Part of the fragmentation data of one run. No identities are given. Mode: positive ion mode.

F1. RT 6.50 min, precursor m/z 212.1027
strong (>30%): 105.0349 149.0623
medium (5-30%): 99.0478 106.0439 107.0884 114.1330 115.0992 149.0866 150.0645 150.0875 151.0828 165.1265 167.0633 170.1037 171.1007 175.0943 183.0743 201.0928

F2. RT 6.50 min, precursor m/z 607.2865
strong (>30%): 337.1068 338.1090
medium (5-30%): 183.0689 213.0890 242.2987 247.2029 260.0966 263.1253 266.1488 275.8808 289.1410 291.1693 293.1808 295.1534 295.1958 297.1321 304.9474 311.0913 326.2027 339.1055 340.0982 340.2706 353.0799 365.1367 366.1432 398.0035 407.0623 419.1774 447.0024 451.0209 492.1105 533.2087 565.0157 569.6226 574.9391 589.1681

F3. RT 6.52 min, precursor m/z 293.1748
strong (>30%): 109.1034 109.9731 116.1337 123.9250 161.1379 167.0376 181.0867 221.0105 232.1527 233.1988 235.0694 285.0218 291.2303

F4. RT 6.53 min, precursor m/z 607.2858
strong (>30%): 184.9510 208.2591 233.0895 251.0053 267.1603 267.1908 290.1423 293.2113 295.1104 337.1083 338.1056 365.1398 366.1375 528.0342 587.1768 595.1370
medium (5-30%): 80.9497 101.9793 161.1328 163.0741 234.0830 291.1522 291.1862 292.1979 377.0347 383.9989 395.0584 399.0670 399.2179 409.0201 493.1472 539.6910 569.1292 571.2699 572.0161 605.4307

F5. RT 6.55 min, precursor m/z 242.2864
strong (>30%): 242.2863
medium (5-30%): 79.0545 85.0991 99.0834 99.1190 100.1150 110.8755 127.1142 154.1401 168.1107 184.2381 200.2031 200.2396 201.2056 205.8565 227.1732
weak (<5%): 138.0902 216.0592

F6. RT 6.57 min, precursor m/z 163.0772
strong (>30%): 105.0346 163.0755
medium (5-30%): 106.0541 119.0502 135.0493
weak (<5%): 105.9723 133.8530

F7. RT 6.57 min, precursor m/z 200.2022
strong (>30%): 200.2062
medium (5-30%): 140.0523 153.0905 155.0125 155.0719 178.9982 181.1241
weak (<5%): 95.9408

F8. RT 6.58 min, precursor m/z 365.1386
strong (>30%): 365.1387
medium (5-30%): 171.0852 180.9852 212.0574 221.0757 230.2215 263.0964 268.8833 280.7492 283.9592 317.1721 327.2053 363.2296
weak (<5%): 133.1526 220.9693 243.1102 245.8702 261.9369 263.9419 305.9411 307.2220 321.0961 339.4059

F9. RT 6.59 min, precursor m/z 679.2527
strong (>30%): 337.1070 365.1374
medium (5-30%): 338.1100 366.1412 367.1505

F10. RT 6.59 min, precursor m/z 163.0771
strong (>30%): 105.0361 163.0785
medium (5-30%): 77.0437 143.0036 143.9990 145.0912 159.8813

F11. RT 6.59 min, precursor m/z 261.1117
strong (>30%): 261.1134
medium (5-30%): 102.0597 109.1035 118.1000 173.1376 207.1391 209.1552 215.0232 215.1806 222.1055 225.1494 225.1763 255.1323 257.0728 259.0942

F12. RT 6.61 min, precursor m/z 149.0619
strong (>30%): 149.0614
medium (5-30%): 105.0347
weak (<5%): 103.0381 104.9802 106.0359 127.0359

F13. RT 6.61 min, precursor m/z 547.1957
strong (>30%): 337.1085
medium (5-30%): 233.0814 338.1095 339.1134
weak (<5%): 164.9837

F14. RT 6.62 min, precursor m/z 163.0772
strong (>30%): 105.0359 163.0761
medium (5-30%): 91.1045 132.0425

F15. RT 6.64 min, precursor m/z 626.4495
strong (>30%): 102.0999 215.0698 215.1690 250.1685 259.8788 265.1705 274.0121 283.1306 300.0416 309.1708 311.1472 314.1208 317.2429 337.1065 338.1035 365.1361 369.0569 407.0504 421.1702 434.0782 435.1009 446.0995 474.1493 556.2100 572.5159 589.2408 591.1822 593.2381 610.4327 623.3256 624.2222 624.2917 626.4420
medium (5-30%): 387.4583 547.2498 588.8259

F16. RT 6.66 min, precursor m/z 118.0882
strong (>30%): 118.0883
medium (5-30%): 95.9564 102.0536

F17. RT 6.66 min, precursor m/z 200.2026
strong (>30%): 97.1008 111.1206 152.1083 182.1825 185.1350 200.2002
medium (5-30%): 97.0734 105.0351 106.9753 112.1266 155.0150 164.9810

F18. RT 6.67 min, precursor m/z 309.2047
strong (>30%): 149.0640 149.0932 175.1154 190.1233 198.1019 207.1305 208.1445 249.1978 271.1469 291.2474 293.2183 294.2881 307.1564 307.2019 309.2055
medium (5-30%): 248.9751

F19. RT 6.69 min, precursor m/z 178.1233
strong (>30%): 119.0513 142.0972 178.1238
medium (5-30%): 101.9852 120.0520 128.9494 143.1009 160.0746
weak (<5%): 116.0136 131.8275 141.0088

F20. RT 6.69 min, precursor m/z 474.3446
strong (>30%): 99.0773 117.0925 117.1168 118.0933 125.1049 133.0829 136.0745 146.1176 158.0264 163.0764 175.1342 203.0309 204.1570 210.9786 233.0766 243.0570 245.2219 251.0523 259.0905 261.1146 262.1102 265.1443 291.2130 296.0943 337.1042 362.9486 367.0388 373.2150 380.1518 401.1142 429.0796 429.9612 431.2317 455.2178 457.0774 474.3423

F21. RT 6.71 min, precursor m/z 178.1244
strong (>30%): 91.0530 98.0825 105.0450 119.0481 135.9260 138.0525 149.0200 158.0488 160.0770 178.1234
medium (5-30%): 137.0942

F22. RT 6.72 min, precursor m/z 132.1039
strong (>30%): 86.0973 132.1030
medium (5-30%): 97.0126 100.0552 111.0195 113.9659 117.0006 118.9742 120.0216
weak (<5%): 115.9687

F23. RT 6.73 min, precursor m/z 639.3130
strong (>30%): 325.1997 337.1063 338.1165
medium (5-30%): 116.9275 165.0957 233.0802 269.1208 275.2931 291.0943 299.0949 307.2562 323.1219 324.1554 325.2603 326.2119 329.3476 365.1348 367.1416 371.0331 375.1684 386.1673 390.0325 393.8972 413.0538 427.2328 431.0501 434.0599 506.8635 539.0995 592.3319 594.9473 601.2477 605.0654 624.3104 637.3412 637.3964

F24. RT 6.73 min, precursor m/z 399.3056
strong (>30%): 149.0614 399.3092
medium (5-30%): 103.0560 121.1020 125.0649 141.0183 151.0972 153.0583 160.9990 179.0060 197.0218 223.1105 229.8774 237.0881 249.0656 263.2023 269.1208 285.0613 308.2990 337.0963 338.0987 361.1482 371.2093 381.0592 383.0486 386.1908 392.2734
weak (<5%): 267.0475

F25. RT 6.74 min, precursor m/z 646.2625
strong (>30%): 149.0599 315.1197 337.1065
medium (5-30%): 149.1779 150.0605 209.1175 224.2581 234.0811 249.2131 303.0269 307.1587 311.9466 315.1850 316.1352 316.1987 323.0254 332.1478 333.1464 334.1631 335.1486 335.1918 335.2214 338.1157 338.3514 340.0721 365.1257 365.1536 417.0510 437.2048 471.1664 513.2699 538.1353 541.5392 571.1885 644.0281 644.4570

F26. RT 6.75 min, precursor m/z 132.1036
strong (>30%): 86.0977 132.1039
medium (5-30%): 82.0047 87.1005 88.0211 96.1277 106.0131 112.0212 113.9631 115.0884 115.9644 129.9128
weak (<5%): 110.0189 111.0241

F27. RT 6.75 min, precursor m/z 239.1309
strong (>30%): 74.9175 97.0615 101.0319 106.8847 115.0991 117.0841 149.0565 163.0764 164.0833 182.1527 212.9843 216.0618 216.1962
medium (5-30%): 105.0331 106.0397 195.0776

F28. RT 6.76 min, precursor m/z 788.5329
strong (>30%): 337.1022 788.5406
medium (5-30%): 87.0446 133.0859 155.1064 158.0415 177.1148 203.1264 233.0802 261.1682 287.2375 318.9477 320.9175 330.9948 338.1138 341.6761 351.8889 354.1336 367.2712 387.1525 389.9070 400.0640 445.2330 454.9847 474.2258 481.0602 491.1403 515.1633 520.9410 552.3901 558.9174 561.9998 602.2378 631.2686 671.4702 744.3057

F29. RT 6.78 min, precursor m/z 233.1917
strong (>30%): 209.0685 217.1602 233.1907
medium (5-30%): 127.1565 153.0927 160.0871 175.1124 179.1069 194.2454 196.9811 197.0174 201.1234 215.0314

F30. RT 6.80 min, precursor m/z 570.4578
strong (>30%): 133.0903 365.1406 553.4294 570.4615
medium (5-30%): 89.0647 108.0882 115.0798 117.0887 123.1118 163.0839 177.1119 183.0309 183.2353 184.2188 229.0792 233.0800 253.1130 255.1189 255.1665 257.0817 257.1454 309.1824 322.0149 337.1246 338.0998 363.3044 407.1320 417.0628 417.1034 471.3990 527.3574 542.0061 547.1227 553.6656 554.4319 568.4359

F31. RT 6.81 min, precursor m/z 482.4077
strong (>30%): 127.1498 149.0637 154.0879 171.1134 195.1274 199.1212 231.1055 281.0683 283.1749 309.1999 337.1046 362.3616 466.3860 480.3666 482.4037
medium (5-30%): 86.0976 87.0464 107.1067 111.1182 131.0389 163.0890 233.1741 267.1578 281.1583 313.1377 334.0502 337.2149 338.1208 340.1232 352.3772 401.1059 401.2094 402.1577 407.2604 445.0451 458.1826

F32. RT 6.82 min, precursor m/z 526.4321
strong (>30%): 127.1074 133.0837 227.2480 233.0562 233.7911 262.8609 304.1979 328.2090 332.2476 333.2085 337.0586 337.1092 338.0971 355.0248 369.0375 466.0333 509.4083 510.3889 517.8654 524.2360 526.4316
medium (5-30%): 187.2017 211.2243 292.1299 335.1817 336.8324 366.1486 474.1143 483.2299 493.0324 510.4237 523.3307 523.4034 523.6127
weak (<5%): 105.0412 298.9509

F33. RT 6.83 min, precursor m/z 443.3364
strong (>30%): 233.0815 234.0847 443.3378
medium (5-30%): 86.1014 132.1030 161.1379 177.0276 178.9876 180.0743 215.0347 230.8008 233.1120 233.1776 235.1396 261.2069 305.1070 308.1143 315.0929 323.2223 331.2266 338.1068 342.2093 365.1337 370.9838 381.0286 382.1858 389.0403 389.1737 400.0723 407.0726 408.0558 409.0684 427.0648 441.3061 441.3800
weak (<5%): 374.3800

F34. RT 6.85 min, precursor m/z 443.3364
strong (>30%): 233.0809 443.3374
medium (5-30%): 95.0879 123.0856 125.1340 132.1030 163.0766 173.0826 175.1364 186.9353 234.0805 235.0878 243.2929 260.0357 276.0493 284.0059 286.0867 287.0997 315.1008 333.0997 337.3142 356.2207 369.2515 379.0021 387.1412 397.8529 401.1865 411.0490 412.2024 419.1896 424.3661 426.3299 437.2023 441.2214 441.2924 441.3425

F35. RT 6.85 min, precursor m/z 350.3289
strong (>30%): 141.0940 151.1000 179.0062 215.0231 252.8733 293.2115 305.2599 313.2897 319.9251 322.0299 333.3014 334.3001 335.2036 348.1555
medium (5-30%): 335.0508

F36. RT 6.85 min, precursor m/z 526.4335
strong (>30%): 89.0630 117.1083 133.0883 149.0592 150.0632 176.1578 183.0367 199.1497 201.1858 202.0156 211.0944 221.1525 252.1373 273.0486 284.1835 291.2236 297.0122 337.1041 338.1033 366.2628 366.4264 400.2951 469.0508 510.3983 526.4290
medium (5-30%): 235.1213 243.0543 267.9257 319.2712 366.1563 371.1524 385.1802 481.3616 487.1577 493.3460 509.4059

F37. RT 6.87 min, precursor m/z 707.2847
strong (>30%): 337.1064 365.1375
medium (5-30%): 131.0733 133.0837 177.1122 199.0121 215.0579 217.0419 244.0841 256.2318 264.0223 267.0153 337.1571 338.1046 339.1179 348.3667 357.0389 360.2462 364.1770 365.1959 366.1390 367.1953 369.0641 390.8852 397.0244 408.0557 409.0604 469.1151 516.9880 534.1130 559.2514 638.0746 654.0356 703.5213 705.4399 705.5387

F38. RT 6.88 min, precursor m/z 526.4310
strong (>30%): 117.0932 133.0860 175.1337 195.0666 210.0904 221.1376 227.2000 229.1247 249.0596 260.0836 285.0687 290.0034 310.0049 321.0744 327.2244 333.0306 337.1071 338.1058 339.1127 340.3584 341.3052 347.2101 373.0272 373.0810 406.0224 458.2302 469.0721 470.2439 471.9697 501.1072 503.1696 509.4128 510.4148 517.1869 526.4328
medium (5-30%): 391.3216

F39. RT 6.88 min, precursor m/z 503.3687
strong (>30%): 117.0923 175.1341 177.1413 190.0519 233.0817 233.1736 260.0900 265.1087 271.2056 291.2200 295.1684 318.9727 337.1013 349.2667 365.1374 371.1254 397.1076 407.3212 425.3083 445.2178 459.3074 463.2138 465.1153 475.0998 481.0474 483.1380 484.2485
medium (5-30%): 433.1744 433.4558 445.1088 493.3413 501.3507
weak (<5%): 112.9891

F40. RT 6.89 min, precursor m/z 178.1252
strong (>30%): 161.0673 178.1236
medium (5-30%): 75.9847 91.0589 109.1076 119.0508 125.0984

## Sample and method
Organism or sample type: Homo sapiens
Mass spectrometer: maXis
Preparation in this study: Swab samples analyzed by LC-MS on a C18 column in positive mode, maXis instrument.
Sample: method: C18 column, positive mode, maXis; material: surfboard swab
Title: Surferbiome London
MassIVE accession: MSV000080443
